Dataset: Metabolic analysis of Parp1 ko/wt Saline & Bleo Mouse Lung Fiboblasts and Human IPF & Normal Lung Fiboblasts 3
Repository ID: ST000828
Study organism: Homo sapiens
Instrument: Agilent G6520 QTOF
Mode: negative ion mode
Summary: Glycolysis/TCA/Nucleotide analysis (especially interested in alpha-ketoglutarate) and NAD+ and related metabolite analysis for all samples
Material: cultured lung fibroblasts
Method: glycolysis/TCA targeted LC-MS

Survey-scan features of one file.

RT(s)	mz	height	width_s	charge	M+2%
617	969.006	5.8e2	19	-	-
617	994.026	5.0e2	39	-	-
617	897.016	4.9e2	34	-	-
617	882.019	4.8e2	15	-	-
618	982.743	6.3e2	8	-	-
618	152.935	5.6e2	16	-	-
618	882.037	5.4e2	11	-	-
619	136.935	5.2e2	28	-	-
619	316.067	5.2e2	5	-	-
620	249.974	5.0e2	26	-	-
621	262.060	6.3e2	16	-	-
621	187.095	6.0e2	24	-	-
621	174.954	5.9e2	6	-	-
623	1176.232	8.3e2	36	-	-
623	181.002	5.3e2	22	-	-
624	208.071	9.6e2	15	-	-
624	176.989	7.9e2	9	-	-
624	113.020	4.7e2	12	-	-
626	271.085	5.9e2	13	-	-
627	286.106	4.4e2	8	-	-
628	232.922	8.8e2	39	-	-
628	269.248	8.3e2	7	-	-
628	250.041	7.4e2	17	-	-
629	316.060	5.3e2	4	-	-
630	1063.020	5.5e2	64	-	-
630	1034.990	5.1e2	12	-	-
631	345.009	5.4e2	26	-	-
632	174.991	6.1e2	20	-	-
632	340.998	4.7e2	5	-	-
632	183.006	4.3e2	7	-	-
633	286.911	5.3e2	9	-	-
633	347.011	5.1e2	11	-	-
634	156.989	5.1e2	9	-	-
634	388.132	4.9e2	16	-	-
635	312.908	6.1e2	21	-	-
635	152.938	5.2e2	14	-	-
635	387.023	4.6e2	15	-	-
636	269.244	6.6e2	7	-	-
637	92.927	6.2e2	14	-	-
637	968.993	4.4e2	6	-	-
